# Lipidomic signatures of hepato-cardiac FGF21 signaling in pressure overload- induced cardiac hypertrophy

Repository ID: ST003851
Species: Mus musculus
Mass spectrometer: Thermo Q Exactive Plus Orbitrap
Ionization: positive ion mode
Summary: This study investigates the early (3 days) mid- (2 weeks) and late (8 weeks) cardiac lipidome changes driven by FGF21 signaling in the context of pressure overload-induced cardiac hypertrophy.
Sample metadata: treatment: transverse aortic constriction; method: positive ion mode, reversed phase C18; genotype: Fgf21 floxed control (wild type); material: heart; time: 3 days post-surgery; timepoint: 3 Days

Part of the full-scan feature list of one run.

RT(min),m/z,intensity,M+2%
17.14,991.8669,4.7e5,28
17.14,950.9126,3.6e5,-
17.14,994.9146,3.5e5,30
17.15,886.8590,7.5e4,-
17.17,969.9047,2.1e5,-
17.17,860.8437,1.2e5,-
17.17,1010.9474,1.0e5,-
17.18,1065.9613,7.6e4,-
17.19,1069.9939,7.8e4,-
17.21,645.6186,2.7e5,-
17.21,1026.9433,1.6e5,-
17.22,974.9120,1.5e6,-
17.22,918.8857,1.3e6,19
17.22,948.8963,9.6e5,-
17.22,944.9015,7.7e5,24
17.22,960.9331,4.5e5,-
17.22,970.9172,4.4e5,-
17.22,986.9487,3.2e5,-
17.22,988.9629,3.1e5,-
17.22,1002.9794,2.7e5,-
17.22,991.9472,2.7e5,-
17.22,1014.9788,1.8e5,-
17.22,923.8413,1.4e5,-
17.22,979.8677,9.5e4,-
17.24,892.8702,1.1e6,-
17.24,1000.9276,8.5e5,-
17.24,619.6031,5.2e5,-
17.24,934.9175,4.7e5,-
17.24,922.8807,3.2e5,-
17.24,1028.9951,1.7e5,-
17.26,187.0614,7.3e4,-
17.28,1085.0215,2.2e5,-
17.28,1020.9324,2.1e5,-
17.29,1040.9587,2.4e5,-
17.31,996.9319,1.2e5,-
17.33,1014.9430,1.2e6,-
17.33,1030.9749,1.1e6,56
17.33,1004.9593,7.9e5,30
17.33,1073.0213,6.8e5,28
17.33,1059.0051,6.8e5,30
17.33,1047.0057,4.9e5,-
17.33,1056.9911,3.9e5,-
17.33,1099.0371,2.6e5,-
17.33,993.8829,2.1e5,-
17.33,1020.9907,1.3e5,-
17.33,1019.8989,8.0e4,-
17.35,936.8963,5.0e5,-
17.35,862.8592,3.2e5,-
17.35,978.9440,2.0e5,-
17.35,1022.9468,1.1e5,-
17.40,371.1625,6.8e4,-
17.43,946.9170,6.3e5,23
17.43,1002.9433,4.5e5,-
17.43,972.9327,2.7e5,27
17.43,988.9646,2.7e5,-
17.43,1028.9590,1.7e5,-
17.43,1016.9950,1.7e5,-
17.43,1031.0106,1.5e5,-
17.43,1014.9805,1.2e5,-
17.43,1043.0106,7.3e4,-
17.44,976.9277,3.5e5,-
17.44,647.6343,2.1e5,-
17.44,950.9120,1.7e5,-
17.44,1019.9767,1.2e5,-
17.46,1195.1256,1.4e6,41
17.46,920.9012,5.1e5,-
17.46,962.9486,2.3e5,-
17.51,1016.9589,7.5e5,27
17.51,1059.0066,3.1e5,-
17.51,1101.0533,1.8e5,-
17.51,1087.0372,1.8e5,-
17.51,1068.9903,1.1e5,-
17.51,1085.0226,1.0e5,-
17.51,374.2170,8.3e4,-
17.51,1236.1947,7.2e4,-
17.52,1042.9745,2.4e5,-
17.52,1127.0686,7.7e4,-
17.54,990.9432,6.5e5,-
17.54,1032.9910,2.7e5,-
17.54,964.9278,2.2e5,-
17.54,1075.0375,1.5e5,-
17.54,1006.9755,9.0e4,-
17.56,890.8905,7.2e5,-
17.60,1030.9745,1.3e5,-
17.62,1000.9637,7.2e4,-
17.62,1056.9900,6.8e4,-
17.63,974.9481,2.1e5,-
17.63,1004.9588,1.2e5,-
17.63,1016.9962,8.5e4,-
17.64,978.9431,6.6e4,-
17.65,948.9327,2.1e5,-
17.67,1238.2100,7.4e4,-
17.70,1044.9895,2.9e5,26
17.70,1097.0214,2.7e5,-
17.70,1071.0056,1.7e5,-
17.70,699.5963,6.5e4,-
17.72,1018.9741,2.4e5,-
17.72,658.5108,8.6e4,-
17.72,388.3056,7.4e4,-
17.73,1123.0374,4.3e5,-
17.80,1111.0377,2.5e5,-
17.80,1085.0220,1.0e5,-
17.83,723.5310,1.4e5,-
17.87,1073.0214,1.3e5,-
17.88,1125.0531,6.5e5,32
17.88,1099.0372,2.4e5,-
17.88,1167.1011,2.2e5,-
17.88,1209.1468,1.8e5,-
17.88,360.2748,7.6e4,-
17.88,1183.1293,7.3e4,-
17.88,280.2381,6.6e4,-
17.90,544.3850,8.5e4,-
17.91,1151.0687,3.3e5,-
17.93,408.2536,7.9e4,-
17.97,1139.0690,2.6e5,35
17.97,1113.0532,1.4e5,-
17.98,400.3421,6.9e4,-
18.04,1169.1170,1.4e5,-
18.05,1153.0844,4.7e5,34
18.05,1127.0688,3.3e5,36
18.05,1195.1323,1.7e5,-
18.05,1101.0533,1.4e5,-
18.08,1179.0999,1.4e5,-
18.10,1400.3166,2.1e5,-
18.11,430.3891,9.5e4,-
18.13,1141.0847,1.2e5,-
18.20,1155.1004,2.3e5,-
18.20,1129.0847,1.1e5,-
18.21,1181.1161,2.1e5,-
18.21,436.2850,6.7e4,-
18.24,450.3577,1.2e5,-
18.24,422.2696,7.8e4,-
18.25,475.2887,7.1e4,-
18.27,612.5568,9.1e4,-
18.30,356.2431,1.5e5,-
18.30,227.2005,7.2e4,-
18.30,562.3951,6.7e4,-
18.31,308.1854,7.5e4,-
18.35,1183.1313,1.4e5,-
18.35,1209.1475,1.1e5,-
18.35,486.3433,1.1e5,-
18.37,532.3849,9.4e4,-
18.41,286.3101,2.6e5,-
18.41,584.4738,9.1e4,-
18.41,628.5000,6.8e4,-
18.43,736.5433,8.3e4,-
18.44,516.3323,2.6e5,-
18.44,348.2013,8.0e4,-
18.44,253.1433,7.3e4,-
18.45,187.1053,7.2e4,-
18.46,447.3146,8.1e4,-
18.46,486.3715,6.7e4,-
18.46,188.0535,6.6e4,-
18.48,370.2585,1.4e5,-
18.48,441.3720,7.4e4,-
18.48,488.3008,7.1e4,-
18.48,530.3329,6.8e4,-
18.49,518.3324,1.3e5,-
18.51,570.4581,1.7e5,-
18.52,764.5748,1.6e6,-
18.52,556.4423,1.2e5,-
18.54,614.4844,1.3e5,-
18.54,402.3212,7.0e4,-
18.54,490.3740,6.7e4,-
18.55,384.3469,7.1e4,-
18.57,362.2531,2.3e5,-
18.57,390.2847,2.2e5,-
18.57,290.1595,1.2e5,-
18.57,260.1491,7.0e4,-
18.58,512.5042,7.2e4,-
18.60,529.4401,4.2e5,-
18.60,500.3223,7.9e4,-
18.60,466.4104,7.9e4,-
18.60,676.6722,7.5e4,-
18.61,237.1484,8.8e4,-
18.62,219.1379,8.7e4,-
18.62,167.1067,8.6e4,-
18.62,500.3590,7.1e4,-
18.64,460.3268,2.1e5,-
18.64,372.2741,1.7e5,-
18.64,272.2581,1.1e5,-
18.64,600.4688,9.0e4,-
18.64,506.3691,7.8e4,-
18.64,472.2908,7.2e4,-
18.66,543.4558,1.1e5,-
18.66,392.2872,9.5e4,-
18.67,267.1589,9.4e4,-
18.67,181.1223,9.0e4,-
18.67,548.3432,8.7e4,-
18.67,452.3217,7.4e4,-
18.69,418.2797,3.2e5,-
18.69,474.3427,1.6e5,-
18.69,534.3637,1.1e5,-
18.69,459.3616,8.8e4,-
18.69,476.3583,7.7e4,-
18.69,534.3278,6.8e4,-
18.69,506.4205,6.7e4,-
18.70,402.2848,2.9e5,-
18.70,532.3485,1.1e5,-
18.70,786.7007,8.8e4,-
18.70,160.0863,7.6e4,-
18.70,392.2277,7.1e4,-
18.70,610.5410,7.0e4,-
18.70,442.2801,7.0e4,-
18.70,177.1274,6.8e4,-
18.71,546.4003,1.8e5,-
18.71,329.2474,1.3e5,-
18.71,442.3164,8.9e4,-
18.71,422.3838,7.3e4,-
18.71,588.4111,6.5e4,-
18.72,484.3844,3.7e5,-
18.72,432.2954,3.2e5,-
18.72,704.5158,1.9e5,-
18.72,488.3582,1.3e5,-
18.72,492.4048,1.3e5,-
18.72,546.3639,1.1e5,-
18.72,530.3692,9.8e4,-
18.72,389.2728,7.3e4,-
18.72,195.1016,6.6e4,-
18.74,501.4086,1.1e6,-
18.74,515.4245,9.0e5,-
18.74,446.3111,3.3e5,-
18.74,616.4635,3.2e5,-
18.74,488.3961,2.6e5,-
18.74,376.2690,2.1e5,-
18.74,500.3712,2.1e5,-
18.74,226.1800,1.9e5,-
18.74,168.1019,1.5e5,-
18.74,502.3739,1.4e5,-
18.74,266.2436,1.4e5,-
18.74,573.4406,1.2e5,-
18.74,372.2377,1.0e5,-
18.74,446.3478,7.8e4,-
18.74,578.3902,7.6e4,-
18.74,480.3170,7.3e4,-
18.74,469.4035,7.1e4,-
18.74,536.3435,7.1e4,-
18.74,227.2115,6.7e4,-
18.75,473.3773,3.2e5,-
18.75,252.2280,2.5e5,-
18.75,358.2587,2.0e5,-
18.75,183.1016,1.5e5,-
18.75,227.1277,1.1e5,-
18.75,372.3107,8.6e4,-
18.75,590.3904,7.8e4,-
18.77,238.2124,2.3e5,-
18.77,530.4434,1.5e5,-
18.77,455.3877,7.8e4,-
18.77,250.1436,7.6e4,-
18.77,171.1015,7.4e4,-
18.78,380.2640,9.7e4,-
18.78,336.2007,7.5e4,-
18.78,416.3370,6.7e4,-
18.79,488.3218,1.6e5,-
18.79,428.3007,1.2e5,-
18.79,516.3532,1.2e5,-
18.79,444.3320,1.1e5,-
18.79,576.3747,1.0e5,-
18.79,562.3590,9.1e4,-
18.79,428.3370,7.5e4,-
18.79,665.4603,7.5e4,-
18.79,699.5961,7.1e4,-
18.79,574.3952,6.6e4,-
18.81,528.4110,3.8e5,-
18.81,478.3893,3.1e5,-
18.81,490.3374,2.2e5,-
18.81,430.3162,1.8e5,-
18.81,366.2481,1.5e5,-
18.81,386.2899,1.2e5,-
18.81,648.4622,9.4e4,-
18.81,501.3997,8.7e4,-
18.81,517.3358,8.0e4,-
18.81,269.2473,6.9e4,-
18.82,487.3929,7.6e5,-
18.82,572.4373,3.8e5,-
18.82,518.3691,1.2e5,-
18.82,165.0910,9.1e4,-
18.82,678.4793,9.0e4,-
18.82,406.2436,7.1e4,-
18.84,227.2061,4.6e5,-
18.84,338.3411,4.4e5,-
18.84,486.3556,3.5e5,-
18.84,660.4897,2.5e5,-
18.84,502.3372,1.7e5,-
18.84,634.4530,1.2e5,-
18.84,485.3880,1.2e5,-
18.84,617.4668,1.1e5,-
18.84,472.3565,1.1e5,-
18.84,560.3794,9.9e4,-
18.84,458.3410,9.2e4,-
18.84,255.1589,7.5e4,-
18.84,550.3591,7.0e4,-
18.84,486.3065,7.0e4,-
18.85,315.2312,1.9e5,-
18.85,472.3272,1.3e5,-
18.85,195.1380,1.2e5,-
18.85,374.2897,9.0e4,-
18.85,419.2834,7.6e4,-
18.85,209.1172,7.4e4,-
18.85,604.4061,7.2e4,-
18.85,574.3591,6.6e4,-
18.87,211.1935,1.3e6,-
18.87,414.2849,1.2e5,-
18.87,334.1848,1.0e5,-
18.87,263.0813,9.9e4,-
18.87,445.1200,9.6e4,-
18.87,416.2148,9.4e4,-
18.87,358.2226,8.9e4,-
18.87,418.2435,8.5e4,-
18.87,522.3641,8.4e4,-
18.87,378.2121,8.1e4,-
18.87,400.3057,8.1e4,-
18.87,197.1172,7.8e4,-
18.87,235.1691,7.4e4,-
18.87,283.1540,6.7e4,-
18.88,225.2091,1.4e6,-
18.88,228.1049,2.3e5,-
18.88,520.3481,1.7e5,-
18.88,341.3045,1.6e5,-
18.88,179.1066,1.4e5,-
18.88,404.3005,1.4e5,-
18.88,529.4145,1.1e5,-
18.88,234.1487,8.2e4,-
18.88,540.5355,7.7e4,-
18.88,564.3746,7.6e4,-
18.88,371.1010,6.9e4,-
18.88,151.1117,6.7e4,-
18.90,418.3161,9.2e4,-
18.90,329.1050,8.0e4,-
18.90,562.3949,7.3e4,-
18.90,350.2533,6.9e4,-
18.91,239.2247,5.7e5,34
18.93,213.1905,4.6e5,-
18.93,748.5425,1.4e5,-
18.93,705.5189,7.6e4,-
18.95,167.1178,3.9e5,-
18.95,185.1649,1.0e5,-
18.95,195.1856,9.8e4,-
18.95,245.1647,9.7e4,-
18.95,792.5703,8.7e4,-
18.95,457.3205,8.4e4,-
18.95,836.5934,6.9e4,-
18.96,346.3100,9.5e5,-
18.96,473.2645,5.1e5,-
18.96,374.3413,4.1e5,-
18.96,348.3256,3.6e5,-
18.96,230.2477,2.6e5,-
18.96,270.3152,2.2e5,-
18.96,429.2893,2.0e5,-
18.96,443.3050,2.0e5,-
18.96,550.6288,1.7e5,-
18.96,376.3569,1.6e5,-
18.96,346.3466,1.3e5,-
18.96,343.2950,1.1e5,-
18.96,169.1335,1.0e5,-
18.96,396.4563,1.0e5,-
18.96,157.1699,9.9e4,-
18.96,377.2278,9.5e4,-
18.96,298.2221,9.3e4,-
18.96,417.2594,8.8e4,-
18.96,415.2736,8.8e4,-
18.96,243.0191,7.8e4,-
18.96,280.2380,7.1e4,-
18.98,514.5348,1.0e6,-
18.98,486.5033,9.3e5,-
18.98,458.4717,6.8e5,-
18.98,242.2840,3.9e5,-
18.98,542.5663,2.8e5,-
18.98,180.1019,2.6e5,-
18.98,326.3783,2.5e5,-
18.98,298.3465,2.2e5,-
18.98,176.1281,2.2e5,-
18.98,228.2684,2.0e5,-
18.98,256.2996,1.3e5,-
18.98,342.2480,9.4e4,-
18.98,300.3258,9.3e4,-
18.98,400.3785,7.3e4,-
18.98,251.2328,7.1e4,-
18.98,402.3577,7.1e4,-
19.00,284.3310,3.4e5,-
19.00,164.1283,3.2e5,-
19.00,242.2591,2.9e5,-
19.00,251.1965,1.7e5,-
19.00,365.1053,1.6e5,-
19.00,268.2747,1.2e5,-
19.00,312.3621,9.2e4,-
19.01,231.2181,1.4e6,-
19.01,261.2286,7.6e5,-
19.01,213.2075,3.7e5,-
19.01,157.1086,2.5e5,-
19.01,197.1765,2.5e5,-
19.01,217.2025,2.3e5,-
19.01,267.2279,1.8e5,-
19.01,219.2181,1.6e5,-
19.01,215.2232,1.6e5,-
19.01,160.1810,1.4e5,-
19.01,204.2203,1.3e5,-
19.01,352.8978,1.2e5,-
19.01,198.9570,1.1e5,-
19.01,290.2187,9.7e4,-
